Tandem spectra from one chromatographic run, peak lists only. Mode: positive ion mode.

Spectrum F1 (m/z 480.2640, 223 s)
Peak m/z:
369.1949, 400.2337, 407.1999, 408.8882, 420.2714, 422.3499, 423.2189, 424.1380, 425.1729, 462.1067, 463.1489, 464.2371, 471.7958, 472.4302
Intensity:
2.96, 17.76, 1.64, 3.13, 3.50, 2.67, 1.60, 12.45, 8.05, 15.04, 100.00, 4.21, 10.71, 5.57

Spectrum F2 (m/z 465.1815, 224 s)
Peak m/z:
331.1060, 377.1070, 387.1787, 408.2255, 409.1233, 433.1154, 433.7451, 447.1798, 465.1766
Intensity:
3.56, 2.74, 64.84, 2.70, 38.65, 100.00, 2.25, 1.26, 5.20

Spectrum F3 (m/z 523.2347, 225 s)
Peak m/z:
309.1982, 419.3029, 423.2989, 434.7943, 461.2092, 463.1036, 464.2373, 465.2025, 466.1679, 487.2765, 504.4271, 505.1514, 506.1840, 514.7926
Intensity:
2.79, 3.02, 3.20, 3.27, 5.04, 14.30, 3.68, 100.00, 2.65, 5.01, 3.73, 13.37, 8.89, 5.06

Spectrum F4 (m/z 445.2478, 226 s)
Peak m/z:
255.1228, 271.2607, 313.2347, 315.1022, 357.1754, 385.2263, 387.2706, 389.3540, 399.2721, 426.4183, 427.3169, 428.3107, 429.1768, 436.9872
Intensity:
1.85, 6.41, 3.07, 1.40, 1.89, 4.46, 1.78, 1.65, 2.08, 1.86, 47.12, 100.00, 6.91, 1.46

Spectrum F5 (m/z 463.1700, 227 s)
Peak m/z:
147.1175, 275.0091, 351.0405, 407.1036, 463.1680
Intensity:
1.12, 13.37, 16.59, 100.00, 45.87

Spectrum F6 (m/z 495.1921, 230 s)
Peak m/z:
195.0461, 313.1145, 329.1262, 369.2225, 383.1715, 385.1346, 439.1517, 440.0191, 463.2048, 477.3154
Intensity:
1.33, 1.58, 1.08, 14.05, 1.35, 2.12, 100.00, 1.57, 1.95, 2.27

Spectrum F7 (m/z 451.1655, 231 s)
Peak m/z:
331.1472, 339.0915, 377.0499, 387.2154, 391.2950, 395.0927, 433.1559, 434.2603
Intensity:
3.80, 1.84, 2.00, 52.59, 1.10, 100.00, 47.61, 2.02

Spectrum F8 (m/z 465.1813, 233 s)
Peak m/z:
331.1468, 369.2137, 377.0982, 387.1922, 387.9728, 408.2153, 409.1205, 433.1606, 447.1494
Intensity:
3.88, 1.09, 2.39, 60.06, 1.33, 2.10, 39.53, 100.00, 1.07

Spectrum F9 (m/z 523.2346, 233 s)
Peak m/z:
297.2594, 341.2790, 349.3287, 361.2029, 435.3720, 437.3884, 463.2180, 465.2556, 477.3790, 487.4153, 490.2772, 503.9071, 505.2870, 506.2658
Intensity:
2.46, 2.21, 2.61, 3.41, 4.01, 3.22, 17.26, 100.00, 2.44, 2.31, 3.26, 3.56, 8.74, 7.30

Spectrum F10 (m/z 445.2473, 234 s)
Peak m/z:
223.2744, 253.3095, 295.1923, 313.1959, 341.2889, 367.3751, 371.0955, 382.0743, 385.3074, 409.1199, 427.2534, 428.2782, 429.0901, 436.7400
Intensity:
2.46, 2.82, 4.21, 4.65, 2.13, 2.87, 2.66, 2.13, 4.32, 3.59, 67.63, 100.00, 13.17, 2.66

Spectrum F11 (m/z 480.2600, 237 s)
Peak m/z:
112.0148, 133.0872, 164.0479, 179.0472, 180.0427, 181.0266, 194.0593, 195.0424, 283.1108, 313.1209, 369.1841, 407.1026, 424.1306, 463.1663
Intensity:
2.66, 3.28, 2.91, 3.28, 6.37, 7.15, 3.01, 8.92, 6.12, 16.10, 48.39, 27.03, 60.46, 100.00

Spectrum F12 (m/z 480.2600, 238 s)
Peak m/z:
369.2863, 400.2663, 407.0184, 408.8551, 423.1967, 424.1504, 425.0996, 448.3282, 461.3469, 462.4981, 463.1830, 464.2614, 471.2277, 471.9187
Intensity:
1.90, 20.74, 2.21, 1.64, 1.24, 20.90, 2.44, 1.34, 1.54, 8.75, 100.00, 3.82, 1.95, 15.56

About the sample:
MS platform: LTQ Velos ETD
Study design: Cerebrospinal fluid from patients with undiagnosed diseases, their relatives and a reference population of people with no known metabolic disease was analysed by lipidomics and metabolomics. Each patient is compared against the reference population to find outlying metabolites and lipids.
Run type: pooled QC
Method: LC-MS/MS lipidomics, positive mode
Data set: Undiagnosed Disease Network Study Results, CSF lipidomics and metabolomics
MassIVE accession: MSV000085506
